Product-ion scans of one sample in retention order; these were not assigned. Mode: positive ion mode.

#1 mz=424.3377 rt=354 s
# dominant (above 50% of base peak)
424.3377
# major (20-50%)
85.0258,422.3203
# minor (5-20%)
198.0609,252.2657
# trace (below 5%)
123.1144,168.0979,253.2648,270.2740,421.8652

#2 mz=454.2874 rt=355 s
# dominant (above 50% of base peak)
313.2703
# major (20-50%)
314.2743,454.2909
# minor (5-20%)
282.2772,393.2403,436.2746,437.2709,452.3106
# trace (below 5%)
216.0539,315.2824

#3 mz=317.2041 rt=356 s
# dominant (above 50% of base peak)
317.2061
# trace (below 5%)
85.0210,99.9831,150.0642,172.9520,210.0612,263.2458,289.1240,311.1015,315.1999

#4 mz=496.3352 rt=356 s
# dominant (above 50% of base peak)
184.0706
# major (20-50%)
496.3337
# minor (5-20%)
124.9978,185.0757
# trace (below 5%)
86.0947,87.0903,104.1087,123.0486,140.0640,313.2755

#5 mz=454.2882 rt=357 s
# dominant (above 50% of base peak)
313.2716
# major (20-50%)
314.2747,454.2928
# minor (5-20%)
216.0637,282.2752,285.2401,393.2292,436.2729,437.2781,452.3051

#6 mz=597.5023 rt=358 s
# dominant (above 50% of base peak)
263.2333,281.2436
# major (20-50%)
245.2228,282.2470
# minor (5-20%)
83.0843,97.0995,111.1150,125.1300,179.1402,264.2368

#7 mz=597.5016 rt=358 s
# dominant (above 50% of base peak)
263.2333,281.2437
# major (20-50%)
245.2231,282.2475
# minor (5-20%)
83.0841,97.0996,111.1150,125.1305,179.1405,264.2365

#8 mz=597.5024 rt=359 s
# dominant (above 50% of base peak)
263.2336,281.2439
# major (20-50%)
245.2235,282.2473
# minor (5-20%)
83.0843,97.0996,111.1152,125.1304,211.1663,264.2366

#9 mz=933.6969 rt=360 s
# dominant (above 50% of base peak)
355.2115,635.4493
# major (20-50%)
337.2011,636.4526
# minor (5-20%)
261.0977,338.2047,343.2177,356.2146,373.2216,637.4542

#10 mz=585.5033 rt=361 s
# dominant (above 50% of base peak)
263.2331,269.2444,281.2448
# major (20-50%)
97.0985,111.1145,153.1267,245.2237,251.2344,270.2485,282.2480

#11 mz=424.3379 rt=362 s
# dominant (above 50% of base peak)
424.3363
# major (20-50%)
85.0270
# minor (5-20%)
355.2087,422.3200
# trace (below 5%)
83.0864,97.0626,123.1141,144.0971,151.1078,337.2039

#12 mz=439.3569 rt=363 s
# dominant (above 50% of base peak)
439.3570
# major (20-50%)
140.0692,355.2130
# minor (5-20%)
145.0139,175.1184,267.2068,422.3241,437.2761,437.3020,437.3587

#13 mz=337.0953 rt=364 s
# dominant (above 50% of base peak)
337.0996
# minor (5-20%)
321.2324
# trace (below 5%)
97.0999,193.0021,277.2208,284.1595,289.0737,300.1626,319.1904,335.0838

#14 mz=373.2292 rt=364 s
# dominant (above 50% of base peak)
85.0277,373.2323
# major (20-50%)
116.0367,125.0880,144.0998,145.0998,211.2035,337.3389,371.1814,371.2893

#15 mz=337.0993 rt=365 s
# dominant (above 50% of base peak)
337.1023
# minor (5-20%)
261.2238,319.3065,335.1158,335.1538
# trace (below 5%)
135.1210,222.1468,253.0337,261.1200,319.2597

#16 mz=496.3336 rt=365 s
# dominant (above 50% of base peak)
184.0707,496.3344
# major (20-50%)
104.1057
# minor (5-20%)
124.9976
# trace (below 5%)
86.0960,166.0592,185.0716,258.1089,313.2686,479.3206

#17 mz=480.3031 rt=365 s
# dominant (above 50% of base peak)
339.2860
# major (20-50%)
95.0875,340.2906
# minor (5-20%)
239.1239,265.2520,285.2356,308.3100,340.2584,462.2959,480.2989

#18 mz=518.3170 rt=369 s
# dominant (above 50% of base peak)
459.2450,518.3156
# major (20-50%)
104.1054,515.3144
# minor (5-20%)
86.0948,146.9802,184.0701,460.2480,515.8120,516.3171

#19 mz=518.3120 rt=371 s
# dominant (above 50% of base peak)
459.2455,518.3163
# major (20-50%)
104.1050
# minor (5-20%)
146.9802,313.2646,460.2430,478.3333,515.3163,515.8165,516.3120

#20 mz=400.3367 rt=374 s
# dominant (above 50% of base peak)
400.3391
# major (20-50%)
85.0273,118.0843,382.3274
# minor (5-20%)
383.3344,398.3226
# trace (below 5%)
336.3163,341.1983,341.2694,364.3121

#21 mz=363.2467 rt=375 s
# dominant (above 50% of base peak)
363.2469
# minor (5-20%)
346.2709
# trace (below 5%)
109.0990,121.0986,148.1080,162.1370,317.2963,320.9071,334.2216,334.7425

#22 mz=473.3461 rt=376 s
# dominant (above 50% of base peak)
322.2234
# major (20-50%)
112.0267,217.1258,322.7261
# minor (5-20%)
121.0311,223.0464,285.1694,303.1806,323.2256,359.2082

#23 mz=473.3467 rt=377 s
# dominant (above 50% of base peak)
322.2253
# major (20-50%)
112.0268,322.7257
# minor (5-20%)
130.9994,149.0112,217.1266,223.0447,303.1818,323.2274,377.2240

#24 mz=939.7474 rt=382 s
# dominant (above 50% of base peak)
639.4820
# major (20-50%)
339.2176,357.2282,375.2381,640.4856
# minor (5-20%)
321.2071,340.2211,345.2347,358.2328,641.4799

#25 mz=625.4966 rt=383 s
# dominant (above 50% of base peak)
323.2522,325.2320
# major (20-50%)
324.2561
# minor (5-20%)
322.2244,322.7272,326.2343,473.3467,622.0273
# trace (below 5%)
217.1260,473.8488

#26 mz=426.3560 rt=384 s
# dominant (above 50% of base peak)
426.3524
# major (20-50%)
85.0269,424.3403
# minor (5-20%)
357.2276
# trace (below 5%)
86.0257,144.0979,367.2824,375.2336,388.2081,424.2536

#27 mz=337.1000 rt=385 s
# dominant (above 50% of base peak)
337.1049
# minor (5-20%)
321.2162,335.1748,335.2532,335.3463
# trace (below 5%)
138.9828,261.2165,294.2698,318.9156,335.3123

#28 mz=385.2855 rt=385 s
# dominant (above 50% of base peak)
385.2876
# major (20-50%)
357.2269
# minor (5-20%)
85.0294,141.1230,303.1790,321.1978,336.2794,339.2204,342.2402,375.2383

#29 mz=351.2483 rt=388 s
# dominant (above 50% of base peak)
351.2476
# minor (5-20%)
109.1031,231.1389,329.1840,333.3268,343.1586,348.2417,348.7448,349.2004,349.2744

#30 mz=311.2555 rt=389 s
# dominant (above 50% of base peak)
311.2543
# minor (5-20%)
81.0694,84.0797,97.1019,125.0799,135.1144,237.2159,300.0753,302.7358,309.2092

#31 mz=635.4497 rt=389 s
# dominant (above 50% of base peak)
355.2122,373.2256,635.4521
# major (20-50%)
337.1012,337.2065,356.2168,374.2263
# minor (5-20%)
299.2640,321.2371,338.2047

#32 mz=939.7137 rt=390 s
# dominant (above 50% of base peak)
343.2193
# major (20-50%)
641.4692
# minor (5-20%)
344.2224,642.4737
# trace (below 5%)
355.2141,373.2242,635.4536,636.4572,637.4558,643.4719

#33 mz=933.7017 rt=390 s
# dominant (above 50% of base peak)
635.4521
# major (20-50%)
343.2199,355.2135,373.2236,636.4543
# minor (5-20%)
337.2015,356.2169,374.2286,637.4614
# trace (below 5%)
641.4727

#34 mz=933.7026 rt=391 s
# dominant (above 50% of base peak)
635.4518
# major (20-50%)
343.2191,355.2125,373.2225,636.4553
# minor (5-20%)
337.2070,356.2156,637.4581
# trace (below 5%)
638.4730,641.4656

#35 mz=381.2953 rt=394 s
# dominant (above 50% of base peak)
381.2950
# minor (5-20%)
379.3301
# trace (below 5%)
120.0697,125.0210,208.0436,321.2365,339.2254,356.2144,359.7737,373.2360

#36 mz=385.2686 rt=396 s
# dominant (above 50% of base peak)
385.2714
# minor (5-20%)
96.0894,105.0659,117.0886,119.0841,123.8392,133.0981,145.1054,221.1150,246.9484

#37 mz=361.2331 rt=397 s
# dominant (above 50% of base peak)
361.2327
# minor (5-20%)
107.0908,133.0600,172.1261,176.0572,189.1267,247.2424,283.2654,342.3117
# trace (below 5%)
123.0878

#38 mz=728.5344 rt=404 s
# dominant (above 50% of base peak)
377.2646
# major (20-50%)
374.2563
# minor (5-20%)
337.2036,374.7584,378.2679,551.3953,551.8972
# trace (below 5%)
319.1935,375.2597,552.3977

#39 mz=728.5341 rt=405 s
# dominant (above 50% of base peak)
377.2653
# major (20-50%)
374.2573
# minor (5-20%)
337.2035,374.7584,378.2686,551.3956,551.8983
# trace (below 5%)
131.0006,375.2617,552.4002

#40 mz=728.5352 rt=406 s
# dominant (above 50% of base peak)
377.2648
# major (20-50%)
374.2562
# minor (5-20%)
337.2046,374.7599,378.2693,551.3960,551.8969
# trace (below 5%)
319.1947,375.2598,552.3995

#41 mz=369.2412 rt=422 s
# dominant (above 50% of base peak)
350.2574
# major (20-50%)
331.2187,350.7589
# minor (5-20%)
112.0277,130.9961,132.1031,149.0132,223.0485,231.1436,240.1394

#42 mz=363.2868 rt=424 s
# dominant (above 50% of base peak)
363.2837
# minor (5-20%)
313.2133
# trace (below 5%)
98.9791,112.0245,112.9913,223.0475,231.1328,331.2170,339.2194,361.2862

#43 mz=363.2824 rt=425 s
# dominant (above 50% of base peak)
363.2804
# minor (5-20%)
112.0279,151.0959,231.1448,240.2045,331.2160,339.2191,361.2753
# trace (below 5%)
149.0217,246.1401

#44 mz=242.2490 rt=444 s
# dominant (above 50% of base peak)
242.2494
# minor (5-20%)
85.0646,85.1016,109.1001,117.0195,128.0734,138.0662,203.1801,207.0715,209.0151

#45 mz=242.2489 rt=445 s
# dominant (above 50% of base peak)
242.2495
# minor (5-20%)
84.0814
# trace (below 5%)
105.0674,127.1118,140.1407,154.9904,172.1721,173.1044,224.1824

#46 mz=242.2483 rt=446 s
# dominant (above 50% of base peak)
242.2490
# minor (5-20%)
97.0983,152.0106
# trace (below 5%)
83.0842,85.0294,85.1037,90.9660,161.0827,168.0282,169.0349

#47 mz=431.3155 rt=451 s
# dominant (above 50% of base peak)
120.0811,166.0854,431.3147
# minor (5-20%)
120.0610,121.0783,167.0885,312.6732,327.2396,341.2416,342.3045

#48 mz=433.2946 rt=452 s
# dominant (above 50% of base peak)
433.2949
# major (20-50%)
166.0876
# minor (5-20%)
120.0817,121.0859,431.3229
# trace (below 5%)
167.0966,181.0816,311.3106,430.3339,431.2204

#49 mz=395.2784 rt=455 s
# dominant (above 50% of base peak)
395.2784
# minor (5-20%)
86.0963,132.1007
# trace (below 5%)
85.0272,133.1056,139.0376,265.2551,313.2771,350.3450,393.2912

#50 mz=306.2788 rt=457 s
# dominant (above 50% of base peak)
306.2770
# minor (5-20%)
97.1024,139.1511,140.0714,169.0377
# trace (below 5%)
111.1178,161.1161,286.9706,289.1175

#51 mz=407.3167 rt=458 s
# dominant (above 50% of base peak)
407.3175
# trace (below 5%)
111.1174,121.0841,123.0105,335.1578,335.3324,339.2189,343.1912,349.2885,360.3047

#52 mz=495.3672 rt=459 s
# dominant (above 50% of base peak)
140.0694
# major (20-50%)
495.3689
# minor (5-20%)
184.0730,184.9573,186.9459,336.8765,493.4008
# trace (below 5%)
168.0448,339.2775,417.3828

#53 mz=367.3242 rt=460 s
# dominant (above 50% of base peak)
367.3203
# minor (5-20%)
85.0669,109.1066,111.0787,111.1185,123.1184,161.1275,209.0801,237.0309,365.1405

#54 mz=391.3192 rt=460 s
# dominant (above 50% of base peak)
391.3171
# minor (5-20%)
95.0869,99.1190,146.9724,168.9767,202.9946,211.1417,248.1223,369.0161,389.2510

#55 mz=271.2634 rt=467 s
# dominant (above 50% of base peak)
271.2652
# minor (5-20%)
81.0680,84.0836,85.1029,89.0614,135.0876,189.0719,221.1455,230.0795,231.1235

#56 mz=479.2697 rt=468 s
# dominant (above 50% of base peak)
479.2685
# minor (5-20%)
83.0826,115.0597,119.0490,120.0811,361.3616,365.3535,366.6544,439.3197,464.1515

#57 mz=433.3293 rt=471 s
# dominant (above 50% of base peak)
433.3261
# minor (5-20%)
89.0598,123.1150,137.1318,165.1029,166.9998,197.1196,321.2704,333.3267,431.2998

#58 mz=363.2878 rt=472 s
# dominant (above 50% of base peak)
363.2872
# minor (5-20%)
149.0230,184.8927,185.0465,204.0740,322.0796
# trace (below 5%)
95.0842,131.0817,245.1669,320.3015

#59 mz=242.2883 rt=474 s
# dominant (above 50% of base peak)
85.0984,147.0926,184.8909,195.1511
# major (20-50%)
99.1160,119.0838,200.2032

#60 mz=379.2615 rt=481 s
# dominant (above 50% of base peak)
379.2638
# minor (5-20%)
127.0288,147.1203,148.0096,187.1448,209.0813,303.0496,359.2302,377.3098,377.3860

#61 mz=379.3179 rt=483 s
# dominant (above 50% of base peak)
379.3183
# minor (5-20%)
122.0588,203.0233,307.1489,322.3154,363.6623,377.1539,377.2155,377.2646,377.2993

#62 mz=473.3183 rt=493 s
# dominant (above 50% of base peak)
361.1941,473.3212
# major (20-50%)
249.0682,305.1304,362.1968,417.2562
# minor (5-20%)
173.0336,306.1325,418.2625,471.3592

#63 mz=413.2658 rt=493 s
# dominant (above 50% of base peak)
413.2693
# major (20-50%)
109.1020
# minor (5-20%)
110.1059,127.1065,301.1407,410.3427,411.3525
# trace (below 5%)
95.0883,137.0613,411.2003

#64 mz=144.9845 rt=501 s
# dominant (above 50% of base peak)
121.9648
# major (20-50%)
131.9621
# minor (5-20%)
103.0457,123.9613
# trace (below 5%)
117.9811

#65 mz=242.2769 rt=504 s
# dominant (above 50% of base peak)
115.9674,172.0382,198.0996,200.0955

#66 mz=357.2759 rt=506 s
# dominant (above 50% of base peak)
357.2739
# minor (5-20%)
85.0279,115.9648,184.8845,185.1036,190.9056,321.3399,338.3316,353.8280,355.2760

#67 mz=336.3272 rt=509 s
# dominant (above 50% of base peak)
81.0708,82.0711,135.1134,170.1874,198.9980,226.2073,245.2255,254.2419,268.9977,336.3237

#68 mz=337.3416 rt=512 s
# dominant (above 50% of base peak)
81.0647,109.1007,123.1152,141.1657,168.0323,212.1201,267.2720,289.2072,298.3163,299.3176

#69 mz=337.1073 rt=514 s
# dominant (above 50% of base peak)
337.1043
# trace (below 5%)
85.1003,95.0791,109.1012,162.1026,169.0356,235.1269,247.1352,251.2390,335.2697

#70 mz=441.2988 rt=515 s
# dominant (above 50% of base peak)
441.3007
# trace (below 5%)
146.0261,255.1154,300.2889,311.0153,400.0800,410.1507,425.2070,438.5071,439.2241

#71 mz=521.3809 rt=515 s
# dominant (above 50% of base peak)
264.2690,521.3870
# major (20-50%)
237.1442
# minor (5-20%)
101.0731,117.0914,190.9036,264.2424,495.8379,502.4026,519.3442

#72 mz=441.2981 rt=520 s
# dominant (above 50% of base peak)
441.2997
# minor (5-20%)
134.0581,154.1285,398.3378,439.2185,439.3781
# trace (below 5%)
121.0654,123.0436,422.3445,438.3447

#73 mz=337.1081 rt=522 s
# dominant (above 50% of base peak)
277.8572,322.3236,335.2617
# major (20-50%)
123.1172,144.0795,204.8916,238.1008,277.1328,277.2124,279.2280

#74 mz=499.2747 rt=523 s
# dominant (above 50% of base peak)
499.2806
# major (20-50%)
184.8916
# minor (5-20%)
147.0269,240.1279,284.8324,285.8092,497.2780,497.3298,497.3669,497.4496

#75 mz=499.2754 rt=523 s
# dominant (above 50% of base peak)
499.2708
# minor (5-20%)
81.9909,121.0267,153.1694,217.1249,284.8301,442.3304,480.2980,483.4141,497.3675

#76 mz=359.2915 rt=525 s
# dominant (above 50% of base peak)
359.2945
# minor (5-20%)
176.0756,357.1744,357.3648
# trace (below 5%)
136.1212,184.8904,219.8676,291.2065,320.3549,343.1808

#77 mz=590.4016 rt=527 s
# dominant (above 50% of base peak)
587.5482,590.4045
# major (20-50%)
588.5537
# minor (5-20%)
186.1248,264.2713,284.8122,560.8572,587.4562
# trace (below 5%)
233.1781,252.8808

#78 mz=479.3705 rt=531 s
# dominant (above 50% of base peak)
479.3686
# major (20-50%)
85.1031,107.9730,228.2312,228.9967,262.2320,325.0963,419.2356,450.7739,477.4400

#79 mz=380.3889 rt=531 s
# dominant (above 50% of base peak)
380.3868
# minor (5-20%)
156.1364
# trace (below 5%)
85.1002,111.0490,139.1351,196.0244,270.2765,296.2938,336.1979,378.3865

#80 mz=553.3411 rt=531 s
# dominant (above 50% of base peak)
550.6282,551.6310
# major (20-50%)
497.2788
# minor (5-20%)
298.3482,498.2820,550.5652
# trace (below 5%)
87.0432,184.8891,342.7826,441.2121

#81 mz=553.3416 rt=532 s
# dominant (above 50% of base peak)
550.6268
# major (20-50%)
551.6313
# minor (5-20%)
298.3449,497.2809,498.2794
# trace (below 5%)
300.2545,497.2383,537.4448,538.3013,550.6969

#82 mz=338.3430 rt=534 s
# dominant (above 50% of base peak)
338.3439
# minor (5-20%)
81.0679,138.1318,166.1552
# trace (below 5%)
97.0651,111.1006,140.0669,142.1619,311.1314,320.2874

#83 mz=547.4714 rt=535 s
# dominant (above 50% of base peak)
298.3456,547.4676
# major (20-50%)
209.1318,319.2320
# minor (5-20%)
79.0551,151.0407,298.2856,337.1101,352.8080,502.3559

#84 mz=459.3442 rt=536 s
# dominant (above 50% of base peak)
391.2788,459.3434
# minor (5-20%)
392.2855
# trace (below 5%)
90.9781,158.9684,184.8882,226.9552,295.1569,321.1571,391.2330

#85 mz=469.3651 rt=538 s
# dominant (above 50% of base peak)
469.3642
# trace (below 5%)
127.1168,209.0527,284.8051,307.1537,427.0193,454.0471,467.3823,467.5309,467.8127

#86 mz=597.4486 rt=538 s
# dominant (above 50% of base peak)
597.4517
# minor (5-20%)
90.9788,117.0930,236.2409,264.2651,282.2747,317.2084,559.5632,576.5711,577.5704

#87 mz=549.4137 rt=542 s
# dominant (above 50% of base peak)
549.4131
# major (20-50%)
237.1431,262.2524,298.3446
# minor (5-20%)
147.1111,231.0531,280.2657,516.4696,534.5056,547.4627

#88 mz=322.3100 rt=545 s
# dominant (above 50% of base peak)
322.3076
# minor (5-20%)
151.1523,235.1270,255.1317,265.0852,320.1588
# trace (below 5%)
87.0445,90.9767,133.0883,186.8813

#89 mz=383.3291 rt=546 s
# dominant (above 50% of base peak)
383.3328
# minor (5-20%)
95.0829,158.9646,161.1352,177.1267,223.0907,265.2477,301.2899,381.1573,381.1987

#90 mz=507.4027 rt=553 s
# dominant (above 50% of base peak)
264.2688,492.4812
# major (20-50%)
236.2368
# minor (5-20%)
252.2707,265.2723,282.2798,493.4809,507.4070
# trace (below 5%)
224.2343,474.4733

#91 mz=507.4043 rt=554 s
# dominant (above 50% of base peak)
264.2696,492.4763
# major (20-50%)
236.2373,252.2698
# minor (5-20%)
254.2471,265.2694,282.2823,474.4674,493.4833,507.4011

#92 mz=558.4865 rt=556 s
# dominant (above 50% of base peak)
558.4882
# minor (5-20%)
172.0020,175.1124,245.1868,265.2496,273.2139,299.2722,311.2899,555.2905,555.4388

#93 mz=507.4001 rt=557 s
# dominant (above 50% of base peak)
507.3994
# minor (5-20%)
90.9752,238.1287,264.2722,417.3044,492.4734,505.2888,505.3468
# trace (below 5%)
123.0410,142.9702

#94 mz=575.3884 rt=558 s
# dominant (above 50% of base peak)
507.3974,573.4539
# major (20-50%)
189.1167,508.4073
# minor (5-20%)
81.0701,90.9769,93.0683,277.2125,295.2362,573.3953

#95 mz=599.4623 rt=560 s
# dominant (above 50% of base peak)
599.4645
# major (20-50%)
533.4240
# minor (5-20%)
314.2729,317.2150,319.2164,323.1912,341.2093,457.2360,597.2740,597.4857

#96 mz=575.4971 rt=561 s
# dominant (above 50% of base peak)
89.0622,318.8835,319.2291,326.3736,384.0292,438.8257,573.2990,573.3467,573.3849,573.4901

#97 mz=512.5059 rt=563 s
# dominant (above 50% of base peak)
494.4956,512.5098
# major (20-50%)
266.2832,284.2962
# minor (5-20%)
228.2339,254.2842,256.2597,285.3058,302.3085,495.4858

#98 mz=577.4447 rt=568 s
# dominant (above 50% of base peak)
577.4401
# major (20-50%)
265.1778
# minor (5-20%)
96.0887,301.2119,575.4056,575.4706
# trace (below 5%)
259.2696,280.2499,335.2478,415.1855

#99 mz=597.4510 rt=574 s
# dominant (above 50% of base peak)
597.4542
# minor (5-20%)
110.1059,242.2812,313.2729,317.2122,319.2253,532.4495,595.3044,595.3936,595.5126

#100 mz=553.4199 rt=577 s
# dominant (above 50% of base peak)
550.6293,551.6326
# major (20-50%)
325.2110,553.4187
# minor (5-20%)
273.1776,298.3442
# trace (below 5%)
145.0984,296.3225,326.2147,551.4330

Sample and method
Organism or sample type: Homo sapiens
Instrument: impact
Material: feces
Time: day 2
Method: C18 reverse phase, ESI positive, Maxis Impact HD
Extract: ethanol-water (9:1)
Clinical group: healthy
Study: Malawi Legume Study
Tags: Stool, metabolomics
